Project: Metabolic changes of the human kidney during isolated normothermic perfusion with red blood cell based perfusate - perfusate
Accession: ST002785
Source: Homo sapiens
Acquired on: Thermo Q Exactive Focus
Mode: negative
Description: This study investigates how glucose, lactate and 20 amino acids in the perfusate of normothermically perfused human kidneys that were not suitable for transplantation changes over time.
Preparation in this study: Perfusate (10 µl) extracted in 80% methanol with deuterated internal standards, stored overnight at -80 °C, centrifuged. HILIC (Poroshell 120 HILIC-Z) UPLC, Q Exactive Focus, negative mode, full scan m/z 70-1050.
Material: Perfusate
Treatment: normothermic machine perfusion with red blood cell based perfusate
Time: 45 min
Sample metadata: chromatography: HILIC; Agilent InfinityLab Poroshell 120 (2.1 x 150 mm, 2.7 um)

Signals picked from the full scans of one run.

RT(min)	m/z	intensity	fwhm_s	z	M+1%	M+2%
12.65	466.909	5.9e4	7	-	-	-
12.65	182.988	1.6e5	25	-	-	-
12.65	451.087	1.5e5	20	-	-	-
12.65	287.977	7.7e4	15	-	-	-
12.65	116.072	6.2e4	6	-	-	-
12.65	206.950	6.1e4	15	-	-	-
12.65	272.883	5.5e4	9	-	-	-
12.65	315.254	5.0e4	4	-	-	-
12.65	241.217	5.0e4	1	-	-	-
12.65	254.897	4.7e4	2	-	-	-
12.65	245.015	4.4e4	4	-	-	-
12.66	247.985	3.0e5	18	-	-	-
12.66	220.945	7.0e4	4	-	-	-
12.66	452.065	6.6e4	10	-	-	-
12.66	115.004	5.3e4	4	-	-	-
12.66	190.955	4.9e4	11	-	-	-
12.66	114.980	3.8e4	2	-	-	-
12.67	183.013	2.3e5	16	-	-	-
12.67	157.087	1.1e5	27	-	-	-
12.67	393.918	7.7e4	10	-	-	-
12.67	173.072	5.4e4	4	-	-	-
12.67	272.958	3.9e4	6	-	-	-
12.67	488.891	1.8e5	13	-	-	-
12.67	369.084	1.8e5	24	-	-	-
12.67	287.078	7.6e4	6	-	-	-
12.67	354.925	7.3e4	10	-	-	-
12.67	478.841	6.6e4	5	-	-	-
12.67	436.968	4.4e4	3	-	-	-
12.67	221.105	3.4e4	3	-	-	-
12.68	342.895	1.2e5	8	-	-	-
12.68	84.009	1.1e5	30	-	-	-
12.68	98.967	7.0e4	7	-	-	-
12.68	177.983	5.8e4	20	-	-	-
12.68	468.860	4.1e4	3	-	-	-
12.68	140.981	1.2e5	6	-	-	-
12.68	117.056	5.7e4	6	-	-	-
12.68	298.906	5.6e4	11	-	-	-
12.69	310.935	1.5e5	19	-	-	-
12.69	386.885	9.7e4	10	-	-	-
12.69	392.938	8.2e4	17	-	-	-
12.69	281.249	7.6e4	8	-	-	-
12.69	293.176	4.8e4	12	-	-	-
12.69	493.994	4.3e4	2	-	-	-
12.70	280.921	2.6e5	35	-	-	-
12.70	244.962	6.5e4	10	-	-	-
12.70	116.035	5.5e4	11	-	-	-
12.70	364.903	4.6e4	13	-	-	-
12.70	118.969	4.0e4	5	-	-	-
12.71	430.849	6.6e4	7	-	-	-
12.71	336.890	6.3e4	15	-	-	-
12.71	344.319	5.4e4	5	-	-	-
12.71	311.086	5.4e4	10	-	-	-
12.71	124.001	1.6e5	26	-	-	-
12.71	197.014	8.4e4	6	-	-	-
12.71	122.967	4.0e4	4	-	-	-
12.71	183.005	3.5e4	2	-	-	-
12.72	272.922	7.7e4	11	-	-	-
12.72	302.947	5.6e4	9	-	-	-
12.72	178.980	4.7e4	3	-	-	-
12.72	311.168	4.0e4	3	-	-	-
12.72	506.007	1.4e5	34	-	-	-
12.72	364.877	1.0e5	21	-	-	-
12.72	205.974	9.8e4	18	-	-	-
12.72	137.996	8.6e4	8	-	-	-
12.72	460.830	7.8e4	10	-	-	-
12.72	390.063	7.7e4	28	-	-	-
12.72	305.875	7.2e4	6	-	-	-
12.72	442.992	5.0e4	5	-	-	-
12.72	241.217	5.0e4	7	-	-	-
12.72	418.893	4.9e4	3	-	-	-
12.72	254.897	4.8e4	14	-	-	-
12.72	158.970	4.5e4	3	-	-	-
12.72	138.999	3.9e4	2	-	-	-
12.72	99.033	3.4e4	14	-	-	-
12.73	250.940	4.3e4	11	-	-	-
12.73	98.980	3.4e4	12	-	-	-
12.73	248.057	7.2e4	23	-	-	-
12.73	201.412	6.9e4	12	-	-	-
12.73	317.976	6.7e4	9	-	-	-
12.73	396.911	5.3e4	13	-	-	-
12.73	74.033	4.7e4	9	-	-	-
12.73	274.887	3.9e4	4	-	-	-
12.74	76.979	5.7e4	4	-	-	-
12.74	198.966	1.6e5	23	-	-	-
12.74	138.020	7.4e4	588	-	-	-
12.74	436.928	5.5e4	5	-	-	-
12.74	135.045	5.3e4	4	-	-	-
12.74	254.371	5.3e4	15	-	-	-
12.74	325.184	3.9e4	5	-	-	-
12.74	500.874	3.5e4	6	-	-	-
12.74	444.901	3.2e4	3	-	-	-
12.75	165.951	6.1e4	4	-	-	-
12.75	143.071	4.8e4	8	-	-	-
12.75	408.867	4.7e4	16	-	-	-
12.76	140.009	3.9e4	2	-	-	-
12.77	228.932	2.2e5	17	-	-	-
12.77	138.999	3.7e4	3	-	-	-
12.77	418.893	3.6e4	6	-	-	-
12.78	188.939	2.7e5	21	-	-	-
12.78	165.040	8.8e4	35	-	-	-
12.78	140.977	6.8e4	3	-	-	-
12.78	129.092	5.4e4	7	-	-	-
12.78	214.911	5.0e4	3	-	-	-
12.78	296.913	4.7e4	2	-	-	-
12.78	288.083	4.2e4	13	-	-	-
12.78	286.916	4.0e4	9	-	-	-
12.78	444.952	3.8e4	2	-	-	-
12.78	221.104	4.9e4	13	-	-	-
12.78	97.027	3.4e4	6	-	-	-
12.79	174.896	2.1e5	2	-	-	-
12.79	188.059	3.5e4	7	-	-	-
12.79	140.974	1.4e5	2	-	-	-
12.79	115.076	9.8e4	9	-	-	-
12.80	140.009	3.7e4	7	-	-	-
12.80	131.035	3.5e4	16	-	-	-
12.80	174.894	2.5e5	6	-	-	-
12.80	76.979	5.6e4	5	-	-	-
12.80	151.040	3.6e4	2	-	-	-
12.81	82.003	9.3e4	4	-	-	-
12.81	164.011	5.2e4	24	-	-	-
12.81	175.020	2.5e5	3	-	-	-
12.81	132.868	9.4e4	41	-	-	-
12.81	204.913	4.9e4	2	-	-	-
12.82	370.078	8.4e4	22	-	-	-
12.82	294.904	5.5e4	18	-	-	-
12.82	161.108	4.0e4	3	-	-	-
12.82	197.013	7.4e4	10	-	-	-
12.82	140.982	7.4e4	3	-	-	-
12.82	311.086	4.9e4	8	-	-	-
12.82	681.968	4.2e4	11	-	-	-
12.82	178.980	3.8e4	3	-	-	-
12.82	376.907	3.3e4	4	-	-	-
12.82	414.087	3.2e4	4	-	-	-
12.83	174.899	6.9e4	5	-	-	-
12.83	293.926	4.4e4	15	-	-	-
12.84	78.958	2.1e5	2	-	-	-
12.84	80.012	2.0e5	35	-	-	-
12.84	172.088	3.8e4	3	-	-	-
12.84	130.060	3.4e4	2	-	-	-
12.84	144.111	5.6e4	6	-	-	-
12.84	147.049	4.9e4	8	-	-	-
12.84	145.051	4.8e4	5	-	-	-
12.85	165.951	6.2e4	17	-	-	-
12.85	162.978	3.9e4	10	-	-	-
12.85	312.879	3.6e4	7	-	-	-
12.85	175.018	2.7e5	5	-	-	-
12.85	314.908	2.3e5	33	-	-	-
12.85	82.003	6.2e4	6	-	-	-
12.85	175.006	5.6e4	8	-	-	-
12.85	166.957	4.1e4	3	-	-	-
12.86	115.007	2.5e5	2	-	-	-
12.86	134.973	1.4e5	28	-	-	-
12.86	485.027	6.1e4	5	-	-	-
12.86	232.915	4.9e4	33	-	-	-
12.86	111.947	3.5e4	22	-	-	-
12.86	135.030	3.4e4	8	-	-	-
12.86	159.939	3.2e4	3	-	-	-
12.86	204.913	5.7e4	3	-	-	-
12.86	123.989	4.5e4	4	-	-	-
12.87	174.894	2.7e5	2	-	-	-
12.87	178.963	5.4e4	11	-	-	-
12.87	115.007	2.9e5	7	-	-	-
12.87	187.072	3.7e4	8	-	-	-
12.88	186.077	1.0e5	12	-	-	-
12.88	169.011	3.9e4	5	-	-	-
12.90	161.045	2.5e5	18	-	-	-
12.90	392.042	7.1e4	14	-	-	-
12.90	115.004	4.5e4	12	-	-	-
12.90	172.089	4.1e4	24	-	-	-
12.90	132.030	4.0e4	9	-	-	-
12.90	256.906	3.5e4	15	-	-	-
12.90	304.079	3.4e4	6	-	-	-
12.90	138.936	3.4e4	5	-	-	-
12.90	119.061	3.2e4	14	-	-	-
12.90	129.019	2.2e5	7	-	-	-
12.90	486.021	3.5e4	11	-	-	-
12.91	160.061	3.7e4	2	-	-	-
12.91	187.098	3.6e4	3	-	-	-
12.91	157.050	1.3e5	33	-	-	-
12.91	229.119	9.7e4	10	-	-	-
12.91	287.397	6.5e4	10	-	-	-
12.91	174.041	4.5e4	7	-	-	-
12.91	179.056	4.2e4	7	-	-	-
12.91	178.980	3.9e4	6	-	-	-
12.91	210.088	3.5e4	15	-	-	-
12.91	188.966	3.3e4	4	-	-	-
12.92	141.062	2.5e5	5	-	-	-
12.92	370.061	1.9e5	26	-	-	-
12.92	466.014	1.3e5	35	-	-	-
12.92	308.060	1.3e5	30	-	-	-
12.92	239.016	1.3e5	4	-	-	-
12.92	235.953	5.7e4	6	-	-	-
12.92	221.067	3.4e4	18	-	-	-
12.92	253.217	3.2e4	18	-	-	-
12.92	162.041	9.6e4	8	-	-	-
12.92	189.077	8.1e4	9	-	-	-
12.92	158.046	7.2e4	22	-	-	-
12.93	175.021	2.0e5	2	-	-	-
12.93	247.990	1.5e5	5	-	-	-
12.93	659.987	5.1e4	17	-	-	-
